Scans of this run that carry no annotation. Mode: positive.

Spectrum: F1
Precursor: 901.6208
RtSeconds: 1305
Peak m/z & Intensity \\
90.9774 & 34 \\
226.9511 & 39 \\
901.6206 & 999 \\
$$$$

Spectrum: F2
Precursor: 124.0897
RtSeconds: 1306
Peak m/z & Intensity \\
62.9285 & 13 \\
64.9269 & 19 \\
77.0381 & 15 \\
79.0535 & 11 \\
82.0654 & 13 \\
83.0603 & 55 \\
106.0655 & 18 \\
107.0729 & 10 \\
122.0967 & 212 \\
124.0871 & 999 \\
$$$$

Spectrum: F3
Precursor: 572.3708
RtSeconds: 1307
Peak m/z & Intensity \\
571.4536 & 116 \\
572.3704 & 999 \\
572.4553 & 60 \\
$$$$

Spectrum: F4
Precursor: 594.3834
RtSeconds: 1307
Peak m/z & Intensity \\
256.9607 & 32 \\
594.3832 & 999 \\
$$$$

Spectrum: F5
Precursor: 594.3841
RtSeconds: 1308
Peak m/z & Intensity \\
256.9615 & 55 \\
594.3833 & 999 \\
$$$$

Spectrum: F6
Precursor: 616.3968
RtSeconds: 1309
Peak m/z & Intensity \\
614.4332 & 30 \\
616.3960 & 999 \\
$$$$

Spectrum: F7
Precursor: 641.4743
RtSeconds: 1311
Peak m/z & Intensity \\
211.0934 & 64 \\
226.9505 & 64 \\
610.4058 & 48 \\
638.9121 & 210 \\
639.4103 & 174 \\
639.9105 & 106 \\
641.4729 & 999 \\
$$$$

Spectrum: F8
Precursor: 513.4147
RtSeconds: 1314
Peak m/z & Intensity \\
226.9515 & 57 \\
513.4127 & 999 \\
$$$$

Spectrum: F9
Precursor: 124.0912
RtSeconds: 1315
Peak m/z & Intensity \\
62.9286 & 76 \\
64.9267 & 65 \\
77.0377 & 56 \\
79.0543 & 50 \\
82.0648 & 72 \\
83.0601 & 220 \\
106.0650 & 70 \\
107.0728 & 60 \\
122.0963 & 999 \\
$$$$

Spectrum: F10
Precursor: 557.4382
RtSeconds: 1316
Peak m/z & Intensity \\
557.3655 & 349 \\
557.4380 & 999 \\
557.8668 & 182 \\
$$$$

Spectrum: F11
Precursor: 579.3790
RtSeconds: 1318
Peak m/z & Intensity \\
579.3782 & 999 \\
$$$$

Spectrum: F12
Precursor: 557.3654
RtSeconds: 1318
Peak m/z & Intensity \\
226.9515 & 25 \\
557.3650 & 999 \\
$$$$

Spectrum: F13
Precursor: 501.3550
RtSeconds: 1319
Peak m/z & Intensity \\
90.9771 & 120 \\
158.9635 & 102 \\
226.9513 & 232 \\
499.3368 & 33 \\
501.3550 & 999 \\
$$$$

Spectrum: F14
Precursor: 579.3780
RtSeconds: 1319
Peak m/z & Intensity \\
579.3785 & 999 \\
$$$$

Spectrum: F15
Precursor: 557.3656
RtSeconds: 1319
Peak m/z & Intensity \\
226.9515 & 37 \\
557.3641 & 999 \\
$$$$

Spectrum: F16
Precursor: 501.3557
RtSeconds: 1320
Peak m/z & Intensity \\
90.9763 & 150 \\
158.9639 & 207 \\
226.9516 & 351 \\
501.3553 & 999 \\
$$$$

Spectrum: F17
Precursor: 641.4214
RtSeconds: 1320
Peak m/z & Intensity \\
639.4142 & 18 \\
641.4222 & 999 \\
$$$$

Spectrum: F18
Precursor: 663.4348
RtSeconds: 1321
Peak m/z & Intensity \\
226.9517 & 20 \\
457.3621 & 39 \\
458.3650 & 16 \\
631.4044 & 15 \\
663.4357 & 999 \\
$$$$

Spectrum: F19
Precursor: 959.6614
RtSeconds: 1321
Peak m/z & Intensity \\
90.9767 & 54 \\
226.9520 & 44 \\
959.6620 & 999 \\
$$$$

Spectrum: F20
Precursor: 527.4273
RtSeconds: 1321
Peak m/z & Intensity \\
120.9865 & 40 \\
457.3631 & 176 \\
458.3676 & 49 \\
525.3762 & 43 \\
527.4279 & 999 \\
$$$$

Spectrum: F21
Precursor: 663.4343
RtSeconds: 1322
Peak m/z & Intensity \\
120.9869 & 13 \\
226.9498 & 18 \\
256.9612 & 24 \\
457.3616 & 21 \\
631.4108 & 14 \\
661.4196 & 15 \\
663.4342 & 999 \\
$$$$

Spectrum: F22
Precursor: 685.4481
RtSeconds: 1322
Peak m/z & Intensity \\
619.4098 & 25 \\
654.4297 & 17 \\
683.4280 & 19 \\
685.4479 & 999 \\
$$$$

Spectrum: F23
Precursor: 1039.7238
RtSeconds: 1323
Peak m/z & Intensity \\
90.9766 & 84 \\
158.9640 & 100 \\
226.9510 & 91 \\
362.9273 & 51 \\
430.9140 & 84 \\
566.8892 & 32 \\
1037.7098 & 347 \\
1039.7234 & 999 \\
$$$$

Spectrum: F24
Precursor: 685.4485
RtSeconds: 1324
Peak m/z & Intensity \\
226.9518 & 21 \\
683.4365 & 21 \\
685.4480 & 999 \\
$$$$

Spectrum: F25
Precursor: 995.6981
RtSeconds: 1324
Peak m/z & Intensity \\
90.9765 & 34 \\
226.9523 & 65 \\
993.6826 & 403 \\
995.6973 & 999 \\
$$$$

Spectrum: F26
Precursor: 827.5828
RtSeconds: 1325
Peak m/z & Intensity \\
90.9767 & 41 \\
226.9514 & 78 \\
827.5837 & 999 \\
$$$$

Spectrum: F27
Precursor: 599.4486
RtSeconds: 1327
Peak m/z & Intensity \\
90.9768 & 48 \\
226.9514 & 102 \\
596.8915 & 69 \\
597.3928 & 72 \\
597.8988 & 65 \\
599.4487 & 999 \\
$$$$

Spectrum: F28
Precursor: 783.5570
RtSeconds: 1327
Peak m/z & Intensity \\
86.0958 & 78 \\
90.9763 & 77 \\
124.9994 & 71 \\
184.0734 & 367 \\
226.9516 & 77 \\
751.4885 & 71 \\
751.9908 & 51 \\
781.4965 & 68 \\
781.9874 & 59 \\
783.5574 & 999 \\
$$$$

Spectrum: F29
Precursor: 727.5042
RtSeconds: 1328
Peak m/z & Intensity \\
226.9519 & 37 \\
725.4527 & 94 \\
725.9528 & 83 \\
727.5062 & 999 \\
$$$$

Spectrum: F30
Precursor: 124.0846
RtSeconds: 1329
Peak m/z & Intensity \\
62.9287 & 23 \\
64.9268 & 26 \\
77.0385 & 14 \\
79.0537 & 21 \\
82.0652 & 20 \\
83.0601 & 62 \\
106.0655 & 20 \\
107.0732 & 11 \\
121.0880 & 8 \\
122.0965 & 247 \\
124.0869 & 999 \\
$$$$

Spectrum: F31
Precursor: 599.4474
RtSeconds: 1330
Peak m/z & Intensity \\
90.9764 & 33 \\
226.9519 & 67 \\
597.3949 & 57 \\
597.8976 & 56 \\
599.4479 & 999 \\
$$$$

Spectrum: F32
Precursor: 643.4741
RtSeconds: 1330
Peak m/z & Intensity \\
90.9774 & 27 \\
226.9511 & 31 \\
640.9174 & 137 \\
641.4220 & 217 \\
641.9238 & 151 \\
643.4738 & 999 \\
$$$$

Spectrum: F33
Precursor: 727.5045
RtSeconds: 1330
Peak m/z & Intensity \\
90.9768 & 23 \\
226.9514 & 24 \\
725.4458 & 45 \\
725.9517 & 52 \\
727.5050 & 999 \\
$$$$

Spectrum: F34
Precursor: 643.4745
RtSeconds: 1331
Peak m/z & Intensity \\
226.9502 & 15 \\
610.4022 & 15 \\
640.9158 & 84 \\
641.4204 & 146 \\
641.9229 & 89 \\
643.4747 & 999 \\
$$$$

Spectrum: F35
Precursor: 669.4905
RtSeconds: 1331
Peak m/z & Intensity \\
90.9760 & 52 \\
226.9514 & 87 \\
669.4893 & 999 \\
$$$$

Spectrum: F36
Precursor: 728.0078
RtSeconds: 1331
Peak m/z & Intensity \\
226.9507 & 36 \\
725.9563 & 32 \\
728.0069 & 999 \\
$$$$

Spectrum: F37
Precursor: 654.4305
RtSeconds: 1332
Peak m/z & Intensity \\
652.8920 & 47 \\
654.4293 & 999 \\
$$$$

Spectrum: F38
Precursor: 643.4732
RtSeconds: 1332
Peak m/z & Intensity \\
90.9762 & 19 \\
371.2894 & 25 \\
610.4030 & 18 \\
640.9157 & 87 \\
641.4207 & 132 \\
641.9198 & 93 \\
643.4738 & 999 \\
$$$$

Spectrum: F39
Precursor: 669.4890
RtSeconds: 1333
Peak m/z & Intensity \\
90.9765 & 73 \\
226.9504 & 127 \\
669.4891 & 999 \\
$$$$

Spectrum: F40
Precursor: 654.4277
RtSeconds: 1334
Peak m/z & Intensity \\
90.9771 & 40 \\
226.9520 & 46 \\
652.8854 & 45 \\
654.4296 & 999 \\
$$$$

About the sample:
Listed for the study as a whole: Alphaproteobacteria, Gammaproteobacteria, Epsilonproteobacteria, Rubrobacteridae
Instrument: maXis
Preparation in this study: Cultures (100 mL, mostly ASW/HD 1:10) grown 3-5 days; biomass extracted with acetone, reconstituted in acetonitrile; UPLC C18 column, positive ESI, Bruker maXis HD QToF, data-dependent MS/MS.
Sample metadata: method: C18 reversed phase, positive ESI, maXis QToF; extract: acetone extract of biomass; material: bacterial cells
Project: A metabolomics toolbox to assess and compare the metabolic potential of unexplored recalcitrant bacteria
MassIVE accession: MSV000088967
